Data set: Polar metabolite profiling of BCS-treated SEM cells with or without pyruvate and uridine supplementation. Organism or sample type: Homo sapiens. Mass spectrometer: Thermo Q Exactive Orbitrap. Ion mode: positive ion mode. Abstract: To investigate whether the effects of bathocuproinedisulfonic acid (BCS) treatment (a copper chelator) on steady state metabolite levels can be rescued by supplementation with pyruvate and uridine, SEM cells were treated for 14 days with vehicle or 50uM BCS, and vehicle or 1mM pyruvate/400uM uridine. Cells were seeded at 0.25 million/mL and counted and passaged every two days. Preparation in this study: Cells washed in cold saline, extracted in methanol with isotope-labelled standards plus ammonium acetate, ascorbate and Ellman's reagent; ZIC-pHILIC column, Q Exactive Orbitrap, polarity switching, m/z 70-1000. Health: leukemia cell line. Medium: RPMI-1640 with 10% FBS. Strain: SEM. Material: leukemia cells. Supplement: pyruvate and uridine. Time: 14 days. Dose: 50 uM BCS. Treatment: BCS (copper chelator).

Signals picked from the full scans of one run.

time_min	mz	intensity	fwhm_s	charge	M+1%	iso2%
18.56	434.828	1.0e5	9	-	-	-
18.56	600.730	9.4e4	6	-	-	-
18.56	496.829	8.7e4	8	-	-	-
18.56	240.886	7.9e4	8	-	-	-
18.56	328.865	7.7e4	9	-	-	-
18.56	136.062	6.2e4	99	-	-	-
18.56	374.825	6.0e4	6	-	-	-
18.56	196.938	4.4e4	12	-	-	-
18.56	414.818	4.4e4	6	-	-	-
18.56	203.223	4.0e4	42	-	-	-
18.56	346.849	3.9e4	6	-	-	-
18.58	388.802	2.7e5	9	-	-	-
18.58	428.794	2.2e5	9	-	-	-
18.58	494.767	1.9e5	8	-	-	-
18.58	80.954	1.4e5	15	-	-	-
18.58	472.784	8.3e4	8	-	-	-
18.58	450.802	7.7e4	8	-	-	-
18.58	160.894	7.6e4	6	-	-	-
18.58	390.800	6.9e4	6	-	-	-
18.58	512.803	6.6e4	8	-	-	-
18.58	616.700	6.5e4	6	-	-	-
18.58	632.675	5.7e4	6	-	-	-
18.58	574.802	4.5e4	8	-	-	-
18.58	428.819	4.5e4	8	-	-	-
18.58	512.739	4.3e4	6	-	-	-
18.58	219.174	4.3e4	92	-	-	-
18.58	125.107	3.9e4	93	-	-	-
18.58	209.153	3.9e4	89	-	-	-
18.61	322.830	5.5e5	9	-	-	-
18.61	510.740	1.6e5	9	-	-	-
18.61	444.768	1.6e5	8	-	-	-
18.61	202.892	1.4e5	12	-	-	-
18.61	324.828	9.1e4	11	-	-	-
18.61	488.759	8.2e4	8	-	-	-
18.61	156.945	5.3e4	23	-	-	-
18.61	164.897	4.5e4	17	-	-	-
18.61	243.980	4.4e4	22	-	-	-
18.64	284.837	2.6e5	11	-	-	-
18.64	404.775	2.0e5	11	-	-	-
18.64	366.820	1.3e5	11	-	-	-
